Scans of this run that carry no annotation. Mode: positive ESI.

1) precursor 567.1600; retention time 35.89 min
BEGIN PEAKS
211.169 / 7
219.145 / 4
229.214 / 7
237.204 / 6
239.212 / 6
257.147 / 10
265.108 / 9
285.247 / 36
311.325 / 38
313.264 / 40
339.256 / 51
549.508 / 100
END PEAKS

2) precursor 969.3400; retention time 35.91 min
BEGIN PEAKS
291.216 / 62
335.121 / 53
353.209 / 37
397.098 / 34
441.187 / 78
485.160 / 28
493.691 / 26
529.068 / 24
617.146 / 49
689.148 / 29
731.718 / 25
837.280 / 49
881.283 / 100
925.449 / 39
END PEAKS

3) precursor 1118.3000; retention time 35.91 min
BEGIN PEAKS
595.484 / 17
613.477 / 100
614.458 / 62
757.463 / 38
758.356 / 29
775.836 / 21
776.503 / 15
837.236 / 17
840.319 / 15
841.482 / 25
842.432 / 21
1085.847 / 16
1099.031 / 17
1099.741 / 33
END PEAKS

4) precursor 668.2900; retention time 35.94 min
BEGIN PEAKS
472.939 / 33
505.179 / 31
507.085 / 25
519.859 / 92
564.514 / 28
565.211 / 31
569.696 / 24
614.475 / 26
615.242 / 73
621.436 / 23
630.935 / 41
640.482 / 23
649.132 / 42
650.654 / 100
END PEAKS

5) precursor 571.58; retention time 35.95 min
BEGIN PEAKS
221.141 / 8
333.811 / 9
355.826 / 14
377.835 / 17
385.256 / 9
399.794 / 12
428.373 / 21
436.706 / 56
437.351 / 20
519.024 / 11
541.039 / 11
554.258 / 16
554.863 / 9
562.828 / 100
END PEAKS

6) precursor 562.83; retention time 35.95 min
BEGIN PEAKS
177.079 / 27
199.011 / 18
221.199 / 28
243.161 / 17
309.238 / 12
341.226 / 16
353.111 / 18
377.739 / 15
384.291 / 13
385.190 / 21
428.186 / 94
436.763 / 100
518.867 / 27
540.866 / 27
END PEAKS

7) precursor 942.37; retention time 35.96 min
BEGIN PEAKS
291.228 / 10
335.220 / 4
353.208 / 3
397.208 / 4
441.075 / 3
529.300 / 3
925.324 / 100
926.384 / 23
END PEAKS

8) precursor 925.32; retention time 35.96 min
BEGIN PEAKS
291.269 / 70
309.157 / 20
335.127 / 59
387.344 / 26
397.168 / 54
422.864 / 23
425.243 / 28
440.959 / 28
557.543 / 39
761.511 / 20
793.318 / 41
799.346 / 20
837.453 / 47
881.343 / 100
END PEAKS

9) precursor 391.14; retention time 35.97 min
BEGIN PEAKS
112.995 / 7
148.909 / 100
167.018 / 29
279.049 / 41
372.007 / 17
373.141 / 6
END PEAKS

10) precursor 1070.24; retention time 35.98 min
BEGIN PEAKS
311.231 / 19
313.358 / 40
339.229 / 50
547.419 / 20
548.420 / 12
549.534 / 93
564.717 / 11
565.376 / 19
566.241 / 12
567.241 / 100
711.564 / 9
906.448 / 21
1050.453 / 8
1051.398 / 8
END PEAKS

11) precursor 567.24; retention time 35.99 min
BEGIN PEAKS
219.026 / 4
229.255 / 4
285.154 / 20
286.232 / 4
311.282 / 28
313.314 / 27
339.303 / 40
548.593 / 13
549.575 / 100
END PEAKS

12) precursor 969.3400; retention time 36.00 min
BEGIN PEAKS
267.228 / 30
291.202 / 96
309.198 / 33
334.943 / 33
353.117 / 51
399.245 / 37
441.335 / 42
485.298 / 100
529.164 / 44
557.126 / 41
843.294 / 66
881.431 / 67
925.409 / 70
950.732 / 37
END PEAKS

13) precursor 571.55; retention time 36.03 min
BEGIN PEAKS
221.110 / 11
333.777 / 12
355.838 / 23
377.869 / 19
385.190 / 10
399.850 / 13
428.105 / 14
428.809 / 10
436.886 / 93
518.936 / 12
541.001 / 15
554.500 / 24
562.792 / 100
563.438 / 9
END PEAKS

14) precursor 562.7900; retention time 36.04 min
BEGIN PEAKS
177.075 / 23
199.033 / 21
221.009 / 25
243.177 / 17
251.732 / 15
265.023 / 15
333.798 / 21
355.760 / 16
377.686 / 19
385.008 / 26
428.297 / 72
436.686 / 100
540.761 / 15
547.346 / 13
END PEAKS

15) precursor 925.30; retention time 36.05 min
BEGIN PEAKS
261.266 / 23
291.271 / 100
317.320 / 20
335.220 / 28
353.167 / 47
397.103 / 32
431.269 / 20
573.254 / 27
574.279 / 26
617.233 / 20
661.320 / 20
690.597 / 23
837.306 / 39
881.253 / 64
END PEAKS

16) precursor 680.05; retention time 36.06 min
BEGIN PEAKS
486.888 / 18
511.509 / 7
599.609 / 5
619.317 / 16
623.218 / 8
625.186 / 5
626.983 / 100
635.227 / 7
645.006 / 13
648.265 / 5
660.249 / 7
661.292 / 70
662.545 / 28
663.398 / 35
END PEAKS

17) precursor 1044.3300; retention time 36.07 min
BEGIN PEAKS
285.197 / 19
299.287 / 5
311.375 / 4
313.243 / 37
521.540 / 4
523.410 / 100
538.626 / 3
539.515 / 8
540.263 / 8
540.954 / 54
702.667 / 7
919.173 / 5
1009.168 / 7
1024.877 / 3
END PEAKS

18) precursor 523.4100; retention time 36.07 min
BEGIN PEAKS
151.024 / 9
206.134 / 4
211.110 / 100
212.262 / 6
225.091 / 12
239.059 / 51
480.258 / 4
END PEAKS

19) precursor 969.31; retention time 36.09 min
BEGIN PEAKS
291.311 / 51
299.357 / 36
307.142 / 27
309.020 / 31
317.222 / 28
335.256 / 28
353.316 / 100
441.143 / 32
485.400 / 32
519.551 / 44
573.231 / 55
617.146 / 43
635.226 / 40
925.449 / 50
END PEAKS

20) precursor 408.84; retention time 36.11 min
BEGIN PEAKS
120.973 / 22
133.014 / 40
165.099 / 82
177.027 / 32
199.032 / 25
208.955 / 56
221.151 / 93
229.777 / 60
243.143 / 74
265.065 / 67
309.195 / 16
353.115 / 18
386.713 / 49
400.147 / 100
END PEAKS

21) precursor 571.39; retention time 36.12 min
BEGIN PEAKS
221.086 / 12
333.708 / 11
341.147 / 7
355.708 / 17
377.853 / 24
385.071 / 13
399.760 / 12
421.769 / 10
436.881 / 100
518.988 / 13
540.735 / 8
554.293 / 14
554.922 / 7
562.846 / 93
END PEAKS

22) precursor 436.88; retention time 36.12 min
BEGIN PEAKS
132.983 / 5
176.964 / 3
221.115 / 11
265.020 / 10
330.855 / 6
374.974 / 7
384.361 / 10
406.066 / 9
418.941 / 6
428.162 / 100
428.804 / 24
END PEAKS

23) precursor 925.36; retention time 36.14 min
BEGIN PEAKS
291.196 / 100
299.093 / 27
335.266 / 17
397.261 / 29
441.444 / 21
485.358 / 18
513.271 / 27
645.259 / 18
660.993 / 35
749.409 / 22
793.355 / 20
837.388 / 79
881.351 / 47
907.062 / 27
END PEAKS

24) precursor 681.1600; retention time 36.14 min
BEGIN PEAKS
486.912 / 12
626.320 / 7
627.040 / 63
644.282 / 4
644.955 / 7
661.374 / 4
662.518 / 28
663.393 / 100
664.181 / 4
END PEAKS

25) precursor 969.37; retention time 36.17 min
BEGIN PEAKS
291.164 / 61
343.162 / 28
397.164 / 34
431.224 / 30
441.171 / 35
485.202 / 29
527.010 / 60
617.079 / 63
749.204 / 58
837.403 / 63
843.365 / 100
881.438 / 44
925.176 / 52
950.688 / 37
END PEAKS

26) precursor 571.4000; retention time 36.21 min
BEGIN PEAKS
221.110 / 12
265.063 / 9
333.769 / 10
355.836 / 29
385.086 / 14
421.690 / 11
428.164 / 23
436.666 / 91
437.330 / 31
519.040 / 18
540.842 / 12
554.506 / 29
562.760 / 100
563.413 / 9
END PEAKS

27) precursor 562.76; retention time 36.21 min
BEGIN PEAKS
176.996 / 19
198.927 / 33
221.071 / 16
243.247 / 14
265.166 / 14
309.202 / 17
333.753 / 17
341.288 / 17
353.145 / 17
385.182 / 19
428.139 / 100
436.747 / 66
540.760 / 24
547.276 / 18
END PEAKS

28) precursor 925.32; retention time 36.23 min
BEGIN PEAKS
279.345 / 34
291.178 / 100
299.247 / 35
309.134 / 64
317.052 / 49
387.258 / 50
397.271 / 40
529.072 / 86
617.175 / 48
661.301 / 34
805.011 / 33
819.080 / 33
837.434 / 42
901.376 / 64
END PEAKS

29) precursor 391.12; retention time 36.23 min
BEGIN PEAKS
112.957 / 7
148.932 / 100
167.000 / 28
260.746 / 12
278.975 / 40
372.011 / 16
END PEAKS

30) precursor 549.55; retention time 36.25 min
BEGIN PEAKS
221.038 / 4
341.216 / 3
355.843 / 8
385.050 / 3
399.877 / 5
406.155 / 7
406.850 / 3
414.907 / 30
475.090 / 6
476.163 / 3
531.177 / 4
532.509 / 11
540.877 / 100
END PEAKS

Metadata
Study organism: Uncultured marine microbial community
MS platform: LTQ
This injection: setting: water column depth 140 m; method: positive ionization, LTQ; material: marine particulate organic matter; extract: intact polar lipids
Project: Intact Polar Lipids from Marine Particulate Org Surface
